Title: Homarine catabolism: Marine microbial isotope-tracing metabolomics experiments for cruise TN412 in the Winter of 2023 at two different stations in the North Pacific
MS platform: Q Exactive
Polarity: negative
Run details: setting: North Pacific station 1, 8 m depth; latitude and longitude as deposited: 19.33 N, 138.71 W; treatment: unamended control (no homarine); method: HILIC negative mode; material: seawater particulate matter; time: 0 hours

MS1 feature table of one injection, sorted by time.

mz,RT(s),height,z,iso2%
184.007,583,7.2e4,-,-
146.046,583,6.9e4,-,-
215.094,583,6.1e4,-,-
430.631,583,5.1e4,-,-
267.736,584,1.6e5,-,-
114.055,584,5.9e4,-,-
386.641,584,4.5e4,-,-
80.929,585,8.5e4,-,-
151.070,585,6.4e4,-,-
178.844,586,1.2e5,-,-
310.675,586,1.0e5,-,-
254.882,586,7.6e4,-,-
103.998,587,7.8e4,-,-
303.682,588,1.0e5,-,-
131.061,588,6.9e4,-,-
137.071,588,5.2e4,-,-
111.055,589,5.2e5,1,-
108.019,589,4.4e5,-,-
121.040,589,3.7e5,-,-
76.987,589,2.8e5,-,-
216.089,589,2.5e5,-,-
135.030,589,1.9e5,-,-
84.019,589,1.7e5,-,-
213.089,589,1.4e5,-,-
96.044,589,1.0e5,-,-
151.050,589,9.7e4,-,-
159.030,589,9.5e4,-,-
147.056,589,9.2e4,-,-
143.035,589,9.1e4,-,-
218.105,589,7.8e4,-,-
172.051,589,7.7e4,-,-
187.073,589,7.6e4,-,-
135.038,589,7.3e4,-,-
119.043,589,7.2e4,-,-
241.084,589,7.2e4,-,-
187.098,589,7.1e4,-,-
141.066,589,6.8e4,-,-
182.047,589,6.7e4,-,-
93.028,589,6.6e4,-,-
197.083,589,6.2e4,-,-
129.091,589,5.5e4,-,-
151.039,589,5.5e4,-,-
97.003,589,5.4e4,-,-
244.987,589,5.3e4,-,-
94.913,590,1.2e5,-,-
138.906,590,1.1e5,-,-
96.911,590,1.0e5,-,-
198.825,590,9.0e4,-,-
84.008,590,9.0e4,-,-
164.057,590,4.5e4,-,-
184.822,591,5.5e5,-,-
308.676,591,4.1e5,-,-
196.897,591,8.0e4,-,-
216.898,591,7.3e4,-,-
100.985,591,6.8e4,-,-
92.026,591,6.0e4,-,-
218.896,592,1.0e5,-,-
168.049,592,7.4e4,-,-
356.876,592,7.3e4,-,-
226.999,593,4.7e4,-,-
92.049,594,1.0e5,-,-
242.105,594,7.6e4,-,-
194.900,594,6.0e4,-,-
132.039,594,5.9e4,-,-
217.084,594,4.7e4,-,-
61.017,594,2.1e5,-,-
170.047,595,6.2e4,-,-
201.089,595,5.9e4,-,-
219.088,595,4.5e4,-,-
61.017,596,3.0e5,-,-
158.035,596,7.6e4,-,-
232.084,596,5.2e4,-,-
112.051,596,4.9e4,-,-
108.044,596,4.7e4,-,-
162.030,596,4.6e4,-,-
95.024,597,5.1e5,-,-
125.035,597,2.6e5,-,-
268.071,597,1.0e5,-,-
112.039,597,8.2e4,-,-
99.055,597,7.9e4,-,-
149.054,597,7.9e4,-,-
227.105,597,7.3e4,-,-
119.048,597,7.3e4,-,-
109.051,597,6.8e4,-,-
116.034,597,6.6e4,-,-
149.035,597,5.1e4,-,-
115.050,599,6.1e4,-,-
103.029,600,5.9e4,-,-
224.094,601,5.7e4,-,-
180.958,601,5.2e4,-,-
61.004,602,7.2e4,-,-
198.956,604,5.2e4,-,-
61.001,605,3.7e5,-,-
140.965,606,1.4e5,-,-
134.960,606,8.8e4,-,-
256.947,606,6.6e4,-,-
116.927,606,5.9e4,-,-
133.984,607,1.3e5,-,-
169.098,607,5.0e4,-,-
132.983,607,4.7e5,-,-
61.017,607,2.2e5,-,-
190.974,607,1.9e5,-,-
172.976,607,9.4e4,-,-
121.029,607,7.4e4,-,-
253.093,607,7.1e4,-,-
177.041,607,4.5e4,-,-
192.972,608,9.3e4,-,-
61.004,608,7.2e4,-,-
262.728,609,1.7e5,-,-
134.981,609,1.4e5,-,-
191.975,609,1.0e5,-,-
148.961,609,6.4e4,-,-
117.091,609,5.1e4,-,-
95.975,609,4.6e4,-,-
90.970,610,2.4e5,-,-
264.726,610,7.2e4,-,-
149.054,610,5.3e4,-,-
258.733,611,2.9e5,-,-
260.731,611,2.8e5,-,-
256.735,611,9.7e4,-,-
61.027,611,6.3e4,-,-
260.981,611,5.4e4,-,-
214.783,613,2.4e5,-,-
63.999,613,7.7e4,-,-
258.983,613,4.5e4,-,-
216.780,614,2.3e5,-,-
218.778,614,1.1e5,-,-
214.080,614,1.0e5,-,-
115.039,614,5.7e4,-,-
116.034,614,5.6e4,-,-
150.066,615,5.2e5,-,-
65.997,615,4.6e5,-,-
147.067,615,4.5e5,-,-
107.024,615,4.5e5,-,-
124.051,615,4.4e5,-,-
110.035,615,4.3e5,-,-
186.078,615,4.2e5,1,8
86.024,615,4.2e5,-,-
162.067,615,4.1e5,-,-
95.024,615,4.1e5,-,-
111.055,615,3.5e5,-,-
108.019,615,3.4e5,-,-
177.078,615,3.3e5,-,-
189.078,615,3.2e5,-,-
138.066,615,3.1e5,-,-
121.040,615,3.0e5,-,-
173.083,615,2.8e5,-,-
149.046,615,2.5e5,-,-
172.062,615,2.2e5,-,-
108.056,615,2.1e5,-,-
119.024,615,2.0e5,-,-
98.024,615,2.0e5,-,-
97.040,615,2.0e5,-,-
216.089,615,1.9e5,-,-
187.062,615,1.9e5,-,-
161.046,615,1.8e5,-,-
161.083,615,1.7e5,-,-
202.073,615,1.7e5,-,-
99.019,615,1.6e5,-,-
137.035,615,1.6e5,-,-
165.077,615,1.5e5,-,-
184.062,615,1.4e5,-,-
174.067,615,1.3e5,-,-
203.093,615,1.3e5,-,-
94.004,615,1.2e5,-,-
142.040,615,1.2e5,-,-
210.078,615,1.2e5,-,-
114.019,615,1.1e5,-,-
174.078,615,1.1e5,-,-
228.089,615,1.1e5,-,-
117.020,615,1.1e5,-,-
191.093,615,1.1e5,-,-
193.073,615,1.1e5,-,-
135.030,615,1.0e5,-,-
123.019,615,1.0e5,-,-
143.035,615,9.2e4,-,-
138.030,615,8.9e4,-,-
205.073,615,7.8e4,-,-
94.040,615,7.8e4,-,-
257.116,615,7.3e4,-,-
72.008,615,7.2e4,-,-
242.105,615,6.4e4,-,-
135.019,615,6.2e4,-,-
100.003,615,6.0e4,-,-
232.084,615,5.6e4,-,-
170.047,615,5.3e4,-,-
149.071,615,5.3e4,-,-
108.032,615,4.9e4,-,-
219.088,615,4.8e4,-,-
195.067,615,4.7e4,-,-
240.089,615,4.6e4,-,-
103.029,615,4.5e4,-,-
85.040,615,4.5e4,-,-
67.029,616,2.4e5,-,-
134.071,616,2.3e5,-,-
152.046,616,1.6e5,-,-
135.067,616,1.6e5,-,-
113.035,616,1.3e5,-,-
164.082,616,1.2e5,-,-
162.078,616,1.1e5,-,-
